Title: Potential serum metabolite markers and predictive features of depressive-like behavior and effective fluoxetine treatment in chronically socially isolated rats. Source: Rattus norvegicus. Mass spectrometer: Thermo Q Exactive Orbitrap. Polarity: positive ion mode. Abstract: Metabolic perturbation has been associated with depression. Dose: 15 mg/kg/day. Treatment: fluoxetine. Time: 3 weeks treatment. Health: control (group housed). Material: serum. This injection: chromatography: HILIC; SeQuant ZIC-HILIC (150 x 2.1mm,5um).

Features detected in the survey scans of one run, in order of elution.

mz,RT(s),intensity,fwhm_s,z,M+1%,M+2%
60.0558,402,4.4e4,33,-,-,-
92.1100,402,4.4e4,17,-,-,-
107.0602,402,4.3e4,87,-,-,-
169.9769,402,4.3e4,26,-,-,-
129.1384,402,4.2e4,37,-,-,-
189.0801,402,4.2e4,46,-,-,-
141.9831,402,3.8e4,23,-,-,-
254.1741,402,3.8e4,16,-,-,-
216.0684,402,3.5e4,26,-,-,-
85.0395,402,3.3e4,96,-,-,-
138.0547,402,3.1e4,30,-,-,-
83.0824,402,2.9e4,17,-,-,-
150.0578,402,2.7e4,56,-,-,-
342.3357,406,8.5e5,23,1,23,-
218.1130,406,8.4e5,13,-,-,-
366.3356,406,4.4e5,23,1,27,-
286.2004,406,3.8e5,13,-,-,-
216.1590,406,3.3e5,13,-,-,-
390.3356,406,2.9e5,40,1,27,-
158.1172,406,2.0e5,13,-,-,-
88.1118,406,1.9e5,16,-,-,-
369.3508,406,1.8e5,13,1,25,-
459.1804,406,1.7e5,13,-,-,-
409.1781,406,1.3e5,13,-,-,-
271.0916,406,1.2e5,16,-,-,-
83.0400,406,1.2e5,74,-,-,-
141.1132,406,1.2e5,33,-,-,-
827.5882,406,1.0e5,13,-,-,-
201.9905,406,9.9e4,23,-,-,-
114.0548,406,8.6e4,23,-,-,-
69.0447,406,8.3e4,53,-,-,-
356.3512,406,6.9e4,36,-,-,-
384.3459,406,6.2e4,93,-,-,-
87.0997,406,5.1e4,43,-,-,-
232.1537,406,5.0e4,33,-,-,-
157.0969,406,4.2e4,13,-,-,-
230.2110,406,4.1e4,73,-,-,-
157.0056,406,3.1e4,23,-,-,-
130.0860,409,5.5e5,172,-,-,-
804.5886,409,2.5e5,10,-,-,-
274.2005,409,2.4e5,17,-,-,-
322.0913,409,1.5e5,17,-,-,-
186.1485,409,5.3e4,23,-,-,-
285.3338,409,3.4e4,73,-,-,-
302.3045,412,1.3e6,10,-,-,-
776.5568,412,7.9e5,13,-,-,-
780.5879,412,7.6e5,17,1,44,-
808.6182,412,1.8e5,14,1,33,-
806.6034,412,1.6e5,14,-,-,-
458.1766,412,1.2e5,20,-,-,-
61.0285,412,8.3e4,27,-,-,-
533.3242,416,1.5e6,14,1,27,-
104.1068,416,1.3e6,17,-,-,-
724.5255,416,1.2e6,14,-,-,-
887.5614,416,7.6e5,17,1,53,13
748.5258,416,6.5e5,10,1,53,-
778.5714,416,4.0e5,14,1,56,-
262.1278,416,3.4e5,17,-,-,-
340.1018,416,3.1e5,21,1,17,-
286.1521,416,2.6e5,17,-,-,-
516.2978,416,2.2e5,10,-,-,-
625.5172,416,1.9e5,24,1,45,-
792.5513,416,1.4e5,24,-,-,-
160.0965,416,1.3e5,17,-,-,-
272.1850,416,7.3e4,20,-,-,-
244.1174,416,6.9e4,17,-,-,-
84.0572,419,1.1e6,14,-,-,-
876.5572,419,1.1e6,14,1,54,-
599.5020,419,6.5e5,14,1,39,-
766.5356,419,3.5e5,17,1,45,-
764.5204,419,2.6e5,17,1,57,-
859.5303,419,2.4e5,17,1,48,-
298.1138,419,2.3e5,14,-,-,-
890.5724,419,2.0e5,14,1,41,-
740.5209,423,1.1e6,14,1,52,-
754.5706,423,6.6e5,14,1,49,17
242.0935,423,4.6e5,14,-,-,-
726.5390,423,3.2e5,14,-,-,-
782.6019,423,3.2e5,14,1,61,19
601.5170,423,1.6e5,20,1,30,-
728.5561,423,1.6e5,14,-,-,-
243.0970,423,1.4e5,10,-,-,-
244.0909,423,1.4e5,17,-,-,-
810.6329,423,1.3e5,21,1,55,-
852.5571,426,9.3e5,17,1,45,22
742.5358,426,7.0e5,14,-,-,-
880.5882,426,5.5e5,20,1,50,20
885.5459,426,4.0e5,17,1,42,-
603.5334,426,3.2e5,17,1,49,-
292.1647,426,2.8e5,10,-,-,-
302.1953,426,2.6e5,14,-,-,-
835.5308,426,2.2e5,17,1,44,-
83.0516,426,2.0e5,40,-,-,-
85.0669,426,1.2e5,87,-,-,-
863.5613,426,1.2e5,20,-,-,-
702.5407,426,1.2e5,17,-,-,-
784.5456,426,7.1e4,24,-,-,-
820.5822,426,5.0e4,17,-,-,-
74.0963,429,1.2e6,10,-,-,-
575.5019,429,4.3e5,17,1,40,-
796.5827,429,2.8e5,20,1,44,-
442.3515,429,2.6e5,14,-,-,-
275.1745,429,2.3e5,10,-,-,-
730.5711,429,2.3e5,14,1,40,-
857.5142,429,1.6e5,14,1,49,-
730.5356,429,1.5e5,14,-,-,-
758.6027,429,1.3e5,17,1,46,-
248.1233,429,9.8e4,14,-,-,-
794.5656,429,9.3e4,31,1,72,-
231.0969,429,9.0e4,10,-,-,-
577.5169,429,7.6e4,20,-,-,-
108.0572,429,6.0e4,17,-,-,-
720.5460,429,6.0e4,20,-,-,-
84.0572,433,1.3e6,14,-,-,-
444.3673,433,4.2e5,14,-,-,-
192.1590,433,3.7e5,14,-,-,-
416.3358,433,3.4e5,13,-,-,-
772.5814,433,2.9e5,14,1,51,-
258.1692,433,2.8e5,17,-,-,-
134.0808,433,2.6e5,14,-,-,-
87.0914,433,2.5e5,10,-,-,-
330.2263,433,2.2e5,14,-,-,-
198.1484,433,2.1e5,10,-,-,-
414.3203,433,1.5e5,10,-,-,-
704.5560,433,1.5e5,10,-,-,-
85.0276,433,1.3e5,30,-,-,-
732.5859,433,1.0e5,14,-,-,-
760.6167,433,6.9e4,14,-,-,-
214.1433,433,5.8e4,44,-,-,-
198.1120,433,5.0e4,37,-,-,-
199.1801,433,4.4e4,33,-,-,-
124.1118,433,4.2e4,27,-,-,-
267.1153,436,1.3e6,13,1,12,-
202.1433,436,2.8e5,13,-,-,-
154.0607,436,2.0e5,13,-,-,-
386.2886,436,1.4e5,13,-,-,-
292.1563,436,1.1e5,10,-,-,-
883.5285,436,9.2e4,20,-,-,-
136.0753,436,4.2e4,20,-,-,-
266.1378,439,1.2e6,13,-,-,-
99.0802,439,6.3e5,13,-,-,-
318.1241,439,2.4e5,17,-,-,-
388.3044,439,2.2e5,17,-,-,-
170.0807,439,1.5e5,23,-,-,-
200.1641,439,1.2e5,13,-,-,-
124.0754,439,8.3e4,37,-,-,-
106.0523,439,6.3e4,56,-,-,-
83.1089,439,3.0e4,37,-,-,-
267.1443,443,1.0e6,13,-,-,-
280.1533,443,7.1e5,13,-,-,-
118.1223,443,5.8e5,17,1,7,-
88.0755,443,4.2e5,53,-,-,-
364.1377,443,3.9e5,17,-,-,-
328.2106,443,2.7e5,13,-,-,-
171.1488,443,1.9e5,70,-,-,-
261.1224,443,1.7e5,17,-,-,-
70.0651,443,1.6e5,100,-,-,-
284.3302,443,1.6e5,70,-,-,-
299.1380,443,1.4e5,20,-,-,-
346.2578,443,1.1e5,10,-,-,-
168.1378,443,9.5e4,20,-,-,-
170.1171,443,9.3e4,60,-,-,-
100.1116,443,7.8e4,27,-,-,-
76.0392,443,6.9e4,144,-,-,-
167.1175,443,3.8e4,30,-,-,-
108.0806,443,3.2e4,100,-,-,-
92.0366,443,2.9e4,27,-,-,-
144.9818,446,1.3e6,37,1,6,48
174.1120,446,8.9e5,17,-,-,-
130.1587,446,5.1e5,67,1,12,-
224.0946,446,4.6e5,13,-,-,-
166.0528,446,4.4e5,13,-,-,-
84.0441,446,3.9e5,90,-,-,-
186.1483,446,3.1e5,13,-,-,-
146.0597,446,2.5e5,20,-,-,-
360.2733,446,1.8e5,20,-,-,-
126.0217,446,1.0e5,20,-,-,-
368.4239,446,9.4e4,43,-,-,-
224.1274,446,9.1e4,13,-,-,-
129.1019,446,8.7e4,60,-,-,-
288.1792,446,6.6e4,20,-,-,-
205.0168,446,6.5e4,64,-,-,-
325.1748,446,5.1e4,23,-,-,-
132.5309,446,5.0e4,37,-,-,-
256.1088,446,4.9e4,17,-,-,-
111.0914,446,4.6e4,26,-,-,-
294.2266,446,4.4e4,40,-,-,-
182.0089,446,4.4e4,83,-,-,-
143.0812,446,4.3e4,33,-,-,-
326.3771,446,3.8e4,37,-,-,-
812.5411,449,9.5e5,13,1,48,15
233.1513,449,6.1e5,10,-,-,-
316.2108,449,3.8e5,13,-,-,-
85.0281,449,3.4e5,17,-,-,-
173.0806,449,3.3e5,10,-,-,-
64.0158,449,2.0e5,30,-,-,-
134.1172,449,1.8e5,13,-,-,-
174.1485,449,1.3e5,13,-,-,-
524.3330,449,1.2e5,13,-,-,-
154.0858,449,1.1e5,23,-,-,-
